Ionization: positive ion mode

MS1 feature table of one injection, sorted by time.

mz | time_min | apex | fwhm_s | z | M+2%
112.961 | 17.86 | 5.3e1 | 10 | - | -
199.986 | 17.87 | 7.2e1 | 10 | - | -
271.883 | 17.87 | 7.0e1 | 3 | - | -
282.906 | 17.87 | 5.9e1 | 6 | - | -
420.779 | 17.87 | 5.4e1 | 4 | - | -
130.009 | 17.88 | 9.6e1 | 12 | - | -
109.021 | 17.88 | 4.9e1 | 10 | - | -
126.966 | 17.88 | 4.8e1 | 6 | - | -
277.859 | 17.88 | 1.1e2 | 8 | - | -
312.878 | 17.88 | 5.6e1 | 2 | - | -
291.853 | 17.88 | 4.2e1 | 6 | - | -
406.769 | 17.88 | 4.2e1 | 5 | - | -
303.878 | 17.89 | 1.5e2 | 11 | - | -
275.886 | 17.89 | 1.1e2 | 9 | - | -
125.961 | 17.89 | 7.3e1 | 8 | - | -
126.962 | 17.89 | 5.3e1 | 6 | - | -
326.875 | 17.89 | 5.3e1 | 6 | - | -
276.885 | 17.89 | 4.0e1 | 3 | - | -
279.859 | 17.90 | 5.0e1 | 5 | - | -
171.992 | 17.91 | 1.3e2 | 14 | - | -
121.960 | 17.91 | 9.9e1 | 8 | - | -
301.890 | 17.91 | 6.2e1 | 6 | - | -
512.809 | 17.91 | 5.1e1 | 6 | - | -
147.969 | 17.92 | 1.3e2 | 14 | 1 | -
453.765 | 17.92 | 7.0e1 | 7 | - | -
288.883 | 17.92 | 7.0e1 | 5 | - | -
102.013 | 17.92 | 6.4e1 | 14 | - | -
138.997 | 17.92 | 6.3e1 | 10 | - | -
494.792 | 17.92 | 5.9e1 | 8 | - | -
143.043 | 17.92 | 4.0e1 | 15 | - | -
110.520 | 17.93 | 9.0e1 | 13 | - | -
254.853 | 17.93 | 8.0e1 | 5 | - | -
153.000 | 17.93 | 6.4e1 | 10 | - | -
406.776 | 17.93 | 5.0e1 | 4 | - | -
371.785 | 17.93 | 4.1e1 | 7 | - | -
156.972 | 17.94 | 9.7e1 | 9 | - | -
263.864 | 17.94 | 6.6e1 | 11 | - | -
180.989 | 17.94 | 5.6e1 | 5 | - | -
129.958 | 17.94 | 4.0e1 | 7 | - | -
597.622 | 17.94 | 4.9e1 | 10 | - | -
247.941 | 17.95 | 7.0e1 | 15 | - | -
176.971 | 17.95 | 4.8e1 | 6 | - | -
408.776 | 17.96 | 1.4e2 | 14 | - | -
259.889 | 17.96 | 1.1e2 | 5 | - | -
305.883 | 17.96 | 5.4e1 | 5 | - | -
142.963 | 17.97 | 1.5e2 | 22 | - | -
297.878 | 17.97 | 1.3e2 | 7 | - | -
156.969 | 17.97 | 8.6e1 | 3 | - | -
131.971 | 17.97 | 4.3e1 | 13 | - | -
276.890 | 17.98 | 6.2e1 | 4 | - | -
271.879 | 17.98 | 5.2e1 | 6 | - | -
363.779 | 17.99 | 1.5e2 | 6 | - | -
114.968 | 17.99 | 1.2e2 | 21 | - | -
184.984 | 17.99 | 7.4e1 | 8 | - | -
361.787 | 18.00 | 4.2e1 | 12 | - | -
481.702 | 18.00 | 4.0e1 | 9 | - | -
509.696 | 18.01 | 4.7e1 | 8 | 1 | -
259.886 | 18.02 | 1.1e2 | 4 | - | -
158.003 | 18.02 | 8.0e1 | 26 | - | -
318.788 | 18.02 | 6.9e1 | 11 | - | -
276.890 | 18.03 | 5.7e1 | 5 | - | -
244.868 | 18.03 | 4.8e1 | 12 | - | -
260.875 | 18.03 | 4.6e1 | 5 | - | -
363.783 | 18.04 | 1.5e2 | 10 | - | -
509.707 | 18.04 | 4.4e1 | 3 | - | -
288.886 | 18.05 | 7.3e1 | 6 | - | -
244.863 | 18.05 | 4.9e1 | 7 | - | -
144.982 | 18.05 | 4.8e1 | 5 | - | -
112.959 | 18.05 | 4.4e1 | 8 | - | -
275.883 | 18.06 | 5.6e1 | 5 | - | -
453.766 | 18.09 | 3.9e1 | 4 | - | -
156.968 | 18.10 | 4.7e1 | 10 | - | -
363.779 | 18.12 | 9.4e1 | 6 | - | -
112.963 | 18.15 | 3.9e1 | 5 | - | -
259.893 | 18.18 | 3.9e1 | 4 | - | -
111.970 | 18.21 | 8.0e1 | 9 | - | -
258.881 | 18.23 | 1.1e2 | 9 | - | -
246.861 | 18.25 | 1.1e2 | 5 | - | -
363.779 | 18.25 | 4.1e1 | 11 | - | -
159.967 | 18.29 | 7.0e1 | 9 | - | -
154.981 | 18.32 | 6.1e1 | 4 | - | -
142.960 | 18.32 | 6.3e1 | 14 | - | -
117.934 | 18.34 | 4.4e1 | 7 | - | -
139.963 | 18.37 | 6.7e1 | 19 | - | -
145.929 | 18.38 | 4.0e1 | 10 | - | -
182.982 | 18.39 | 5.5e1 | 4 | - | -
246.857 | 18.41 | 6.3e1 | 8 | - | -
159.967 | 18.43 | 5.6e1 | 17 | - | -
186.955 | 18.44 | 6.5e1 | 11 | - | -
258.883 | 18.46 | 5.6e1 | 6 | - | -
142.963 | 18.56 | 4.4e1 | 5 | - | -
145.930 | 18.82 | 5.0e1 | 15 | - | -
146.937 | 18.89 | 6.5e1 | 24 | - | -
146.934 | 18.96 | 4.9e1 | 3 | - | -
145.931 | 19.03 | 5.1e1 | 9 | - | -
145.929 | 19.16 | 5.0e1 | 5 | - | -
128.949 | 19.28 | 4.7e1 | 12 | - | -
145.931 | 19.35 | 5.3e1 | 13 | - | -
